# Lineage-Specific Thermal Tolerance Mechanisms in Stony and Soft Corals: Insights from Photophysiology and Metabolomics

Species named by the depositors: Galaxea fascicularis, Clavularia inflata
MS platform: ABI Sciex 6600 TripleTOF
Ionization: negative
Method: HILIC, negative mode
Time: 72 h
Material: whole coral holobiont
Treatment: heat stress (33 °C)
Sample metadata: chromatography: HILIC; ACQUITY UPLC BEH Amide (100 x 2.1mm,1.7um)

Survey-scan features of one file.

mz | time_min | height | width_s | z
284.098 | 6.38 | 2.4e3 | 4 | -
617.305 | 6.39 | 3.4e3 | 4 | 1
278.981 | 6.39 | 3.4e3 | 5 | -
444.171 | 6.39 | 3.0e3 | 3 | 1
331.114 | 6.41 | 3.8e3 | 3 | 1
287.125 | 6.41 | 3.8e3 | 4 | -
256.094 | 6.41 | 2.3e3 | 3 | -
257.076 | 6.41 | 1.8e3 | 3 | -
415.229 | 6.42 | 2.3e3 | 7 | -
401.126 | 6.43 | 8.3e3 | 4 | 1
657.354 | 6.43 | 1.8e3 | 5 | -
132.030 | 6.46 | 1.2e4 | 9 | 1
273.037 | 6.46 | 3.2e3 | 2 | -
616.269 | 6.48 | 2.4e3 | 4 | -
625.255 | 6.51 | 1.2e4 | 4 | 1
462.266 | 6.52 | 3.7e3 | 8 | 1
346.055 | 6.52 | 2.7e3 | 6 | 1
217.082 | 6.52 | 2.4e3 | 4 | -
544.308 | 6.52 | 1.8e3 | 6 | 1
233.154 | 6.53 | 1.8e3 | 22 | -
558.321 | 6.54 | 2.1e3 | 4 | -
359.167 | 6.59 | 5.7e3 | 4 | 1
611.239 | 6.59 | 5.5e3 | 3 | 1
489.265 | 6.60 | 5.2e3 | 4 | 1
240.869 | 6.60 | 1.9e3 | 4 | -
274.104 | 6.61 | 2.7e3 | 4 | -
231.098 | 6.62 | 2.4e4 | 3 | 1
245.113 | 6.62 | 2.0e4 | 3 | 1
305.134 | 6.62 | 9.9e3 | 3 | 1
491.233 | 6.62 | 5.5e3 | 2 | -
208.022 | 6.62 | 5.2e3 | 3 | -
327.105 | 6.62 | 3.2e3 | 3 | -
513.211 | 6.62 | 2.7e3 | 2 | -
230.089 | 6.62 | 2.2e3 | 3 | -
514.297 | 6.62 | 1.9e3 | 4 | 1
473.271 | 6.62 | 1.8e3 | 5 | -
154.062 | 6.63 | 1.1e4 | 12 | 1
421.154 | 6.63 | 4.0e3 | 3 | -
487.176 | 6.63 | 4.0e3 | 4 | -
496.175 | 6.63 | 3.2e3 | 4 | -
383.104 | 6.63 | 3.1e3 | 11 | -
473.158 | 6.63 | 2.9e3 | 4 | -
550.259 | 6.63 | 2.1e3 | 4 | 1
341.107 | 6.64 | 4.4e3 | 9 | 1
404.103 | 6.65 | 1.9e4 | 9 | 1
515.219 | 6.65 | 3.2e3 | 4 | 1
258.038 | 6.65 | 3.1e3 | 6 | -
377.084 | 6.65 | 2.1e3 | 6 | -
247.093 | 6.65 | 1.9e3 | 5 | -
632.213 | 6.66 | 1.7e4 | 4 | -
257.042 | 6.68 | 1.9e3 | 3 | -
501.204 | 6.72 | 3.4e3 | 3 | 1
119.017 | 6.72 | 2.5e3 | 41 | -
61.989 | 6.73 | 1.5e4 | 38 | -
232.924 | 6.73 | 1.9e3 | 9 | -
172.957 | 6.73 | 6.1e3 | 23 | -
154.947 | 6.74 | 6.1e3 | 22 | -
772.334 | 6.77 | 2.7e4 | 2 | 1
265.147 | 6.77 | 1.8e4 | 31 | 1
385.663 | 6.77 | 5.1e3 | 3 | 2
272.882 | 6.77 | 3.1e3 | 6 | -
325.113 | 6.77 | 2.9e3 | 2 | -
195.906 | 6.77 | 1.9e3 | 8 | -
99.925 | 6.77 | 1.8e3 | 10 | -
147.029 | 6.78 | 2.9e3 | 2 | -
259.838 | 6.79 | 1.3e4 | 4 | 1
434.813 | 6.79 | 7.1e3 | 3 | -
336.856 | 6.79 | 6.6e3 | 4 | -
254.893 | 6.79 | 5.5e3 | 3 | -
554.759 | 6.79 | 4.0e3 | 3 | -
570.734 | 6.79 | 3.2e3 | 3 | -
690.679 | 6.79 | 3.0e3 | 2 | -
136.938 | 6.79 | 2.7e3 | 10 | -
218.903 | 6.79 | 2.2e3 | 3 | -
674.701 | 6.79 | 2.2e3 | 2 | -
216.908 | 6.80 | 1.8e4 | 3 | -
314.864 | 6.80 | 1.5e4 | 3 | 1
196.923 | 6.80 | 1.4e4 | 4 | -
236.883 | 6.80 | 1.0e4 | 4 | -
330.840 | 6.80 | 9.6e3 | 3 | -
97.960 | 6.80 | 7.0e3 | 4 | -
118.941 | 6.80 | 6.9e3 | 5 | -
450.788 | 6.80 | 4.4e3 | 3 | -
178.950 | 6.80 | 4.3e3 | 4 | 1
232.875 | 6.80 | 3.7e3 | 3 | -
179.882 | 6.80 | 3.2e3 | 4 | 1
176.917 | 6.80 | 2.8e3 | 3 | -
560.873 | 6.80 | 2.7e3 | 10 | -
195.927 | 6.80 | 2.1e3 | 4 | -
152.917 | 6.80 | 1.9e3 | 4 | -
96.659 | 6.81 | 4.3e3 | 3 | -
261.835 | 6.82 | 1.8e3 | 4 | -
176.933 | 6.83 | 3.7e3 | 6 | -
175.937 | 6.83 | 2.0e3 | 6 | -
252.914 | 6.85 | 1.4e4 | 4 | 1
606.071 | 6.85 | 1.1e4 | 4 | 1
358.837 | 6.85 | 6.2e3 | 3 | -
196.885 | 6.85 | 4.3e3 | 6 | -
218.944 | 6.85 | 1.9e3 | 3 | -
298.858 | 6.86 | 3.2e4 | 2 | 1
478.789 | 6.86 | 2.8e4 | 3 | -
316.868 | 6.86 | 1.8e4 | 2 | -
342.865 | 6.86 | 1.6e4 | 3 | -
420.841 | 6.86 | 1.3e4 | 2 | -
500.768 | 6.86 | 1.1e4 | 3 | -
158.925 | 6.86 | 7.6e3 | 3 | -
522.747 | 6.86 | 5.9e3 | 3 | -
276.841 | 6.86 | 4.9e3 | 3 | -
238.139 | 6.86 | 4.5e3 | 3 | -
320.882 | 6.86 | 4.3e3 | 3 | -
762.646 | 6.86 | 4.1e3 | 2 | -
740.667 | 6.86 | 4.0e3 | 2 | -
294.848 | 6.86 | 3.4e3 | 4 | -
718.685 | 6.86 | 3.3e3 | 2 | -
341.869 | 6.86 | 3.2e3 | 2 | -
278.872 | 6.86 | 3.1e3 | 3 | -
220.881 | 6.86 | 2.7e3 | 3 | -
275.107 | 6.86 | 2.3e3 | 6 | -
363.114 | 6.86 | 2.3e3 | 3 | -
256.093 | 6.86 | 2.0e3 | 6 | -
538.718 | 6.86 | 1.9e3 | 3 | -
249.875 | 6.86 | 1.7e3 | 2 | -
260.872 | 6.87 | 3.1e4 | 3 | -
78.959 | 6.87 | 4.6e3 | 3 | -
282.855 | 6.87 | 3.0e3 | 4 | -
544.728 | 6.87 | 2.6e3 | 3 | -
437.071 | 6.87 | 2.4e3 | 3 | -
274.104 | 6.89 | 2.0e4 | 6 | -
195.905 | 6.89 | 2.8e3 | 14 | -
272.882 | 6.90 | 5.7e3 | 4 | 1
251.078 | 6.90 | 5.4e3 | 14 | -
333.058 | 6.93 | 2.6e4 | 3 | 1
415.143 | 6.95 | 1.7e4 | 4 | 1
478.139 | 6.95 | 1.7e4 | 4 | 1
445.128 | 6.95 | 7.4e3 | 4 | 1
475.163 | 6.95 | 4.0e3 | 4 | -
382.134 | 6.95 | 3.1e3 | 4 | -
324.039 | 6.96 | 2.4e3 | 3 | -
154.062 | 6.97 | 3.7e3 | 32 | -
566.155 | 6.97 | 3.2e3 | 6 | -
536.144 | 6.98 | 4.7e3 | 4 | 1
141.016 | 6.99 | 3.8e3 | 136 | -
607.181 | 7.00 | 1.0e4 | 4 | 1
565.043 | 7.04 | 2.5e3 | 4 | -
536.138 | 7.05 | 9.0e3 | 7 | 1
396.052 | 7.06 | 1.6e4 | 5 | 1
300.048 | 7.08 | 1.7e4 | 9 | 1
503.159 | 7.10 | 1.9e4 | 3 | 1
487.097 | 7.10 | 6.6e3 | 4 | 1
404.102 | 7.10 | 5.3e3 | 15 | -
428.024 | 7.10 | 4.0e3 | 4 | -
547.117 | 7.10 | 3.3e3 | 4 | -
566.155 | 7.11 | 2.9e4 | 3 | 1
563.178 | 7.11 | 7.7e3 | 4 | 1
539.136 | 7.11 | 2.5e3 | 3 | -
445.050 | 7.14 | 6.3e3 | 4 | -
870.501 | 7.14 | 2.9e3 | 4 | 1
232.129 | 7.14 | 2.1e3 | 7 | -
216.135 | 7.15 | 2.5e3 | 9 | -
311.097 | 7.19 | 2.1e3 | 4 | -
374.093 | 7.20 | 1.8e3 | 4 | -
259.141 | 7.22 | 4.0e3 | 7 | 1
275.124 | 7.22 | 2.2e3 | 6 | -
659.252 | 7.25 | 2.5e3 | 3 | 1
341.108 | 7.29 | 1.5e4 | 4 | 1
404.103 | 7.29 | 1.3e4 | 4 | 1
566.155 | 7.32 | 1.6e4 | 5 | 1
275.088 | 7.32 | 4.2e3 | 4 | -
273.156 | 7.32 | 1.9e3 | 5 | -
503.159 | 7.33 | 5.7e3 | 6 | 1
230.125 | 7.34 | 3.8e3 | 16 | 1
237.907 | 7.38 | 1.8e3 | 3 | -
699.303 | 7.42 | 2.7e3 | 3 | 1
503.159 | 7.49 | 3.7e3 | 7 | 1
1166.467 | 7.63 | 1.8e3 | 2 | 2
425.084 | 7.68 | 3.0e3 | 3 | 1
635.200 | 7.79 | 4.4e3 | 6 | 1
537.138 | 7.83 | 7.0e3 | 6 | 1
559.119 | 7.83 | 2.5e3 | 3 | -
257.077 | 7.83 | 2.2e3 | 5 | -
553.109 | 7.83 | 1.9e3 | 3 | -
238.891 | 7.93 | 1.7e4 | 4 | -
340.836 | 7.93 | 8.3e3 | 3 | -
400.846 | 7.93 | 5.7e3 | 3 | -
320.862 | 7.93 | 2.7e3 | 3 | -
422.826 | 7.93 | 2.2e3 | 3 | -
217.002 | 7.94 | 1.6e4 | 218 | -
174.992 | 7.94 | 6.3e3 | 171 | -
201.025 | 7.95 | 2.9e4 | 218 | 1
132.981 | 7.95 | 1.8e3 | 120 | -
577.195 | 8.01 | 5.8e3 | 3 | 1
159.014 | 8.01 | 5.3e3 | 171 | -
728.209 | 8.02 | 3.9e3 | 4 | 1
725.234 | 8.02 | 2.5e3 | 4 | 1
665.211 | 8.03 | 5.5e3 | 5 | -
645.206 | 8.07 | 8.3e3 | 3 | 1
203.023 | 8.07 | 5.3e3 | 215 | -
321.598 | 8.07 | 4.0e3 | 3 | -
666.181 | 8.07 | 3.5e3 | 3 | -
797.254 | 8.18 | 5.2e3 | 4 | 1
